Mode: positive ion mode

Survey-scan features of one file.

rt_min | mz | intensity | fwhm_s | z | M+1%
7.16 | 692.376 | 2.1e1 | 3 | - | -
7.17 | 675.250 | 2.0e1 | 6 | - | -
7.17 | 386.159 | 1.1e1 | 4 | - | -
7.18 | 598.326 | 3.0e1 | 3 | - | -
7.18 | 186.965 | 1.9e1 | 8 | - | -
7.18 | 158.008 | 1.3e1 | 4 | - | -
7.19 | 112.021 | 2.5e1 | 5 | - | -
7.19 | 201.013 | 1.9e1 | 4 | - | -
7.21 | 498.166 | 2.3e1 | 7 | - | -
7.22 | 267.074 | 2.3e1 | 4 | - | -
7.22 | 115.967 | 1.3e1 | 9 | - | -
7.23 | 616.295 | 1.6e1 | 3 | - | -
7.24 | 155.005 | 2.4e1 | 10 | - | -
7.24 | 201.017 | 2.3e1 | 5 | - | -
7.26 | 114.967 | 1.4e1 | 4 | - | -
7.26 | 102.095 | 2.4e1 | 26 | - | -
7.26 | 100.511 | 1.8e1 | 8 | - | -
7.28 | 112.019 | 2.5e1 | 6 | - | -
7.28 | 497.149 | 2.2e1 | 3 | - | -
7.28 | 185.986 | 1.9e1 | 4 | - | -
7.30 | 143.964 | 1.2e1 | 10 | - | -
7.32 | 331.097 | 2.0e1 | 4 | - | -
7.33 | 111.990 | 1.5e1 | 5 | - | -
7.35 | 182.989 | 2.5e1 | 4 | - | -
7.36 | 127.041 | 1.3e1 | 4 | - | -
7.36 | 159.978 | 1.1e1 | 5 | - | -
7.37 | 128.956 | 4.1e1 | 24 | - | -
7.37 | 130.970 | 3.3e1 | 10 | - | -
7.37 | 169.979 | 1.4e1 | 5 | - | -
7.37 | 473.139 | 1.2e1 | 3 | - | -
7.37 | 112.970 | 9.6e0 | 6 | - | -
7.38 | 201.012 | 2.6e1 | 12 | - | -
7.38 | 110.022 | 2.5e1 | 14 | - | -
7.42 | 169.985 | 1.4e1 | 4 | - | -
7.44 | 112.019 | 3.4e1 | 25 | - | -
7.44 | 201.016 | 2.7e1 | 10 | - | -
7.44 | 111.523 | 1.0e1 | 6 | - | -
7.45 | 128.959 | 4.6e1 | 7 | - | -
7.45 | 171.993 | 1.2e1 | 6 | - | -
7.47 | 510.208 | 2.4e1 | 3 | - | -
7.48 | 323.094 | 4.7e1 | 5 | - | -
7.48 | 238.071 | 3.6e1 | 4 | - | -
7.48 | 155.003 | 2.7e1 | 9 | - | -
7.49 | 111.987 | 1.7e1 | 7 | - | -
7.49 | 115.970 | 1.3e1 | 11 | - | -
7.50 | 130.972 | 3.3e1 | 12 | - | -
7.54 | 348.286 | 4.7e1 | 6 | 1 | 24
7.54 | 613.309 | 4.6e1 | 6 | - | -
7.54 | 308.104 | 2.5e1 | 4 | - | -
7.54 | 167.146 | 2.5e1 | 5 | - | -
7.54 | 699.431 | 2.3e1 | 5 | - | -
7.54 | 151.120 | 2.0e1 | 5 | - | -
7.54 | 384.177 | 1.3e1 | 3 | - | -
7.54 | 121.104 | 1.2e1 | 7 | - | -
7.55 | 369.204 | 3.4e1 | 7 | - | -
7.55 | 481.328 | 2.6e1 | 4 | - | -
7.55 | 1100.570 | 1.9e1 | 3 | - | -
7.56 | 612.309 | 5.8e1 | 3 | - | -
7.56 | 159.123 | 5.4e1 | 5 | - | -
7.56 | 489.380 | 2.4e1 | 5 | - | -
7.56 | 301.263 | 2.1e1 | 6 | - | -
7.56 | 171.105 | 1.9e1 | 3 | - | -
7.56 | 125.103 | 1.1e1 | 6 | - | -
7.57 | 267.072 | 3.8e1 | 4 | - | -
7.58 | 201.013 | 1.6e1 | 4 | - | -
7.63 | 268.081 | 2.3e1 | 5 | - | -
7.64 | 135.121 | 4.8e1 | 5 | - | -
7.64 | 603.333 | 4.1e1 | 6 | - | -
7.64 | 105.074 | 2.6e1 | 6 | - | -
7.64 | 167.147 | 2.2e1 | 6 | - | -
7.64 | 111.089 | 1.4e1 | 4 | - | -
7.65 | 119.090 | 5.3e1 | 7 | - | -
7.65 | 133.108 | 5.3e1 | 5 | - | -
7.65 | 273.090 | 4.3e1 | 5 | - | -
7.65 | 121.109 | 3.3e1 | 5 | - | -
7.65 | 107.087 | 2.3e1 | 4 | - | -
7.65 | 109.105 | 1.5e1 | 5 | - | -
7.65 | 115.083 | 1.1e1 | 7 | - | -
7.66 | 453.275 | 2.6e1 | 8 | - | -
7.66 | 127.074 | 8.7e0 | 6 | - | -
7.67 | 389.169 | 1.6e1 | 4 | - | -
7.67 | 137.098 | 1.1e1 | 4 | - | -
7.70 | 133.106 | 3.8e1 | 5 | - | -
7.70 | 201.012 | 1.9e1 | 5 | - | -
7.70 | 280.098 | 2.3e1 | 4 | - | -
7.71 | 184.988 | 9.1e0 | 3 | - | -
7.72 | 180.150 | 5.2e1 | 5 | - | -
7.72 | 100.513 | 1.2e1 | 3 | - | -
7.74 | 271.098 | 5.6e1 | 7 | - | -
7.75 | 112.963 | 9.1e0 | 3 | - | -
7.75 | 137.137 | 2.9e1 | 5 | - | -
7.75 | 484.242 | 2.1e1 | 3 | - | -
7.75 | 186.965 | 2.1e1 | 4 | - | -
7.76 | 237.155 | 1.8e1 | 3 | - | -
7.76 | 596.302 | 1.3e1 | 4 | - | -
7.77 | 309.114 | 2.3e1 | 6 | - | -
7.79 | 185.994 | 1.5e1 | 4 | - | -
7.79 | 105.077 | 1.2e1 | 3 | - | -
7.80 | 115.968 | 1.4e1 | 8 | - | -
7.80 | 111.981 | 1.5e1 | 9 | - | -
